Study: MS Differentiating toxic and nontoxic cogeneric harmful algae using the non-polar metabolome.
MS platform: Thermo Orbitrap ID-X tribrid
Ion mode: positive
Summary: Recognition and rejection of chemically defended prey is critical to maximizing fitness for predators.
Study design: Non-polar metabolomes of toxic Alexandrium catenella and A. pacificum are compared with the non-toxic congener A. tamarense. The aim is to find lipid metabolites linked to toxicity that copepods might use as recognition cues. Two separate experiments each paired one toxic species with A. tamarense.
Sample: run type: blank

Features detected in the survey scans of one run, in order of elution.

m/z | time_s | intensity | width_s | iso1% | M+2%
498.519 | 285 | 4.9e5 | 3 | 12 | -
500.542 | 285 | 1.1e5 | 2 | - | -
845.766 | 285 | 9.2e4 | 4 | - | -
935.250 | 285 | 8.5e4 | 5 | - | -
839.801 | 285 | 6.4e4 | 4 | - | -
791.816 | 285 | 1.1e5 | 5 | - | -
491.434 | 285 | 1.0e5 | 5 | - | -
753.612 | 285 | 1.0e5 | 6 | - | -
911.237 | 285 | 7.4e4 | 4 | - | -
590.535 | 285 | 6.3e4 | 4 | - | -
568.614 | 286 | 5.2e5 | 6 | 48 | 8
979.038 | 286 | 1.2e5 | 4 | 64 | -
836.682 | 286 | 1.1e5 | 7 | 74 | -
1318.207 | 286 | 6.6e4 | 3 | - | -
540.889 | 286 | 5.1e4 | 4 | - | -
511.531 | 287 | 5.2e5 | 5 | 47 | -
865.737 | 287 | 4.5e5 | 6 | 53 | 15
1380.401 | 287 | 4.3e5 | 3 | 90 | 44
1319.211 | 287 | 9.5e4 | 3 | - | -
278.893 | 287 | 5.1e4 | 8 | - | -
908.239 | 287 | 2.2e5 | 5 | 75 | 63
173.449 | 287 | 1.8e5 | 3 | - | -
1358.419 | 287 | 1.5e5 | 3 | 47 | -
512.551 | 287 | 1.4e5 | 6 | 40 | -
731.630 | 287 | 1.3e5 | 4 | 34 | -
570.593 | 287 | 1.2e5 | 4 | - | -
838.797 | 287 | 9.9e4 | 2 | - | -
1084.845 | 287 | 8.8e4 | 4 | 79 | -
336.326 | 287 | 5.1e4 | 4 | - | -
790.813 | 288 | 1.7e5 | 4 | - | -
611.435 | 288 | 7.9e4 | 4 | - | -
1591.380 | 288 | 9.2e4 | 2 | - | -
862.698 | 288 | 8.2e4 | 4 | - | -
432.388 | 288 | 5.4e4 | 3 | - | -
931.964 | 289 | 3.5e5 | 4 | - | -
932.968 | 289 | 3.4e5 | 3 | - | -
1019.069 | 289 | 1.2e5 | 3 | 73 | -
902.938 | 289 | 8.4e4 | 3 | - | -
450.467 | 289 | 3.5e5 | 6 | 46 | -
1217.044 | 289 | 2.4e5 | 5 | 97 | 71
